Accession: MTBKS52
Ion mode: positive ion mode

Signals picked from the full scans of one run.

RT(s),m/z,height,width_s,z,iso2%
967,105.951,1.6e1,13,-,-
968,630.577,8.0e1,19,-,-
968,577.534,5.3e1,8,-,-
968,510.495,5.3e1,9,-,-
968,546.485,4.8e1,5,-,-
968,692.682,3.9e1,6,-,-
968,494.452,3.7e1,8,-,-
968,693.683,3.6e1,7,-,-
968,634.848,2.4e1,6,-,-
968,647.606,5.5e1,12,-,-
968,617.559,4.9e1,5,-,-
968,572.503,4.6e1,8,-,-
968,645.588,4.0e1,4,-,-
968,702.660,3.9e1,6,-,-
968,708.698,2.8e1,4,-,-
968,514.509,2.6e1,3,-,-
968,516.432,1.7e1,4,-,-
968,487.360,1.7e1,6,-,-
969,536.496,8.3e1,3,-,-
969,562.524,8.0e1,4,-,-
969,520.476,4.7e1,7,-,-
969,712.655,2.5e1,3,-,-
969,662.639,7.5e1,16,-,-
969,581.573,6.9e1,6,-,-
969,670.599,3.9e1,10,-,-
969,492.438,2.5e1,6,-,-
970,660.622,7.9e1,31,-,-
970,624.620,6.8e1,5,-,-
970,567.546,6.2e1,15,-,-
970,560.494,5.8e1,5,-,-
970,482.460,3.8e1,10,-,-
970,547.482,3.0e1,6,-,-
970,495.450,2.2e1,5,-,-
970,622.600,8.7e1,5,1,-
970,534.491,6.7e1,6,-,-
970,607.577,6.4e1,4,-,-
970,678.678,5.1e1,4,-,-
970,601.532,3.4e1,8,-,-
970,486.495,2.0e1,4,-,-
970,634.859,1.9e1,6,-,-
970,186.981,1.5e1,6,-,-
971,551.529,4.9e1,4,-,-
971,625.632,3.4e1,6,-,-
971,629.555,3.3e1,5,-,-
971,506.452,3.1e1,7,-,-
971,457.323,1.5e1,5,-,-
971,680.666,4.5e1,6,-,-
971,544.482,2.7e1,9,-,-
972,672.621,5.9e1,14,-,-
972,626.590,5.2e1,4,-,-
972,430.904,4.9e1,9,-,-
972,631.577,4.7e1,21,-,-
972,140.991,2.7e1,8,-,-
972,697.624,2.0e1,4,-,-
972,507.463,1.7e1,3,-,-
972,355.267,1.6e1,3,-,-
972,596.594,8.6e1,12,-,-
972,144.981,7.5e1,5,-,-
972,250.170,7.4e1,3,-,-
972,358.297,5.3e1,3,-,-
972,653.642,3.7e1,6,-,-
972,301.280,3.4e1,3,-,-
972,528.533,3.0e1,6,-,-
972,427.296,2.9e1,4,-,-
972,143.064,2.7e1,6,-,-
972,701.658,2.7e1,6,-,-
972,527.515,2.4e1,5,-,-
972,500.497,2.4e1,6,-,-
972,730.688,2.2e1,6,-,-
973,536.505,8.0e1,4,-,-
973,268.222,5.0e1,3,-,-
973,584.599,4.3e1,4,-,-
973,677.657,4.3e1,4,-,-
973,706.714,3.9e1,6,-,-
973,284.179,2.3e1,4,-,-
973,529.384,1.8e1,3,-,-
973,635.613,6.1e1,22,-,-
973,642.587,5.2e1,10,-,-
973,628.564,5.0e1,4,-,-
973,637.634,4.4e1,8,-,-
973,586.516,4.1e1,5,-,-
973,700.654,3.5e1,3,-,-
973,469.917,1.6e1,2,-,-
974,658.613,6.2e1,10,-,-
974,649.623,5.0e1,5,-,-
974,539.522,4.6e1,7,-,-
974,702.674,3.8e1,6,-,-
974,732.718,3.6e1,6,-,-
974,573.501,3.1e1,7,-,-
974,518.451,2.8e1,8,-,-
974,687.618,2.5e1,5,-,-
974,717.677,2.4e1,7,-,-
974,686.449,1.6e1,5,-,-
974,650.637,7.5e1,18,-,-
974,560.504,6.2e1,29,-,-
974,158.962,5.4e1,19,-,-
974,553.531,4.9e1,7,-,-
974,555.556,4.2e1,5,-,-
974,689.651,3.3e1,6,-,-
974,511.486,3.1e1,4,-,-
974,598.490,2.6e1,3,-,-
974,634.853,2.2e1,3,-,-
974,182.960,1.5e1,5,-,-
975,562.521,8.7e1,20,-,-
975,406.321,8.2e1,25,-,-
975,704.675,5.2e1,10,-,-
975,619.582,4.8e1,6,-,-
975,691.671,3.2e1,4,-,-
975,141.955,2.6e1,6,-,-
975,468.435,2.2e1,6,-,-
975,499.490,2.0e1,4,-,-
975,540.530,7.8e1,13,-,-
975,157.082,6.3e1,6,-,-
975,551.511,4.9e1,7,-,-
975,484.470,3.6e1,12,-,-
975,561.497,3.0e1,6,-,-
975,720.707,3.0e1,4,-,-
975,111.514,2.0e1,7,-,-
975,399.295,1.9e1,4,-,-
975,136.015,1.7e1,11,-,-
976,617.565,5.3e1,6,-,-
976,647.612,5.1e1,9,-,-
976,670.609,4.4e1,5,-,-
976,601.528,4.3e1,5,-,-
976,654.574,3.5e1,5,-,-
976,610.601,7.3e1,4,1,-
976,686.646,4.7e1,8,-,-
976,338.335,4.2e1,18,-,-
976,661.626,3.6e1,6,-,-
976,470.459,2.4e1,7,-,-
976,313.232,2.1e1,9,-,-
976,507.474,1.6e1,5,-,-
977,616.573,7.8e1,4,-,-
977,676.654,6.8e1,19,-,-
977,512.505,5.7e1,10,-,-
977,494.453,3.7e1,3,-,-
977,667.673,3.0e1,6,-,-
977,699.636,2.4e1,13,-,-
977,756.714,2.3e1,3,-,-
977,760.735,2.2e1,3,-,-
977,454.434,1.5e1,5,-,-
977,588.532,7.2e1,18,-,-
977,635.606,6.4e1,5,-,-
977,534.487,6.2e1,14,-,-
977,581.561,5.9e1,7,-,-
977,430.907,5.4e1,7,-,-
977,575.520,5.2e1,13,-,-
977,617.551,4.3e1,4,-,-
977,146.980,4.0e1,12,-,-
977,615.545,3.8e1,7,-,-
978,637.616,5.5e1,8,-,-
978,526.522,4.9e1,4,-,-
978,598.606,3.7e1,12,-,-
978,143.952,2.6e1,7,-,-
978,562.514,7.8e1,11,1,-
978,565.537,5.7e1,6,-,-
978,526.518,5.5e1,5,-,-
978,537.503,4.6e1,9,-,-
978,511.495,2.6e1,3,-,-
978,634.862,2.2e1,4,-,-
979,652.646,7.1e1,3,-,-
979,524.501,7.1e1,4,-,-
979,553.540,5.5e1,17,-,-
979,600.531,5.3e1,11,-,-
979,498.485,4.3e1,19,-,-
979,413.249,4.1e1,6,-,-
979,480.415,2.5e1,3,-,-
979,469.905,2.1e1,5,-,-
979,748.760,1.7e1,5,-,-
979,186.144,1.6e1,5,-,-
979,483.447,1.5e1,4,-,-
979,616.556,7.9e1,6,-,-
979,624.616,7.6e1,4,-,-
979,660.626,7.5e1,3,-,-
979,510.485,5.7e1,17,-,-
979,556.556,5.3e1,13,-,-
979,547.485,3.2e1,6,-,-
979,712.645,3.1e1,5,-,-
979,703.654,2.5e1,9,-,-
979,492.439,2.1e1,4,-,-
980,660.615,7.0e1,11,-,-
980,609.593,6.3e1,13,-,-
980,605.561,6.0e1,9,-,-
980,649.633,5.1e1,5,-,-
980,556.567,3.7e1,8,-,-
980,675.648,3.3e1,11,-,-
980,614.547,6.6e1,9,-,-
980,688.654,5.1e1,12,-,-
980,549.499,3.9e1,7,-,-
980,627.547,3.8e1,4,-,-
981,591.551,6.3e1,18,-,-
981,690.663,5.7e1,17,-,-
981,143.064,3.2e1,14,-,-
981,566.878,2.7e1,5,-,-
981,401.928,2.1e1,11,-,-
981,664.649,7.7e1,7,-,-
981,362.920,3.2e1,3,-,-
981,497.468,1.9e1,6,-,-
981,786.760,1.4e1,5,-,-
981,554.409,1.4e1,3,-,-
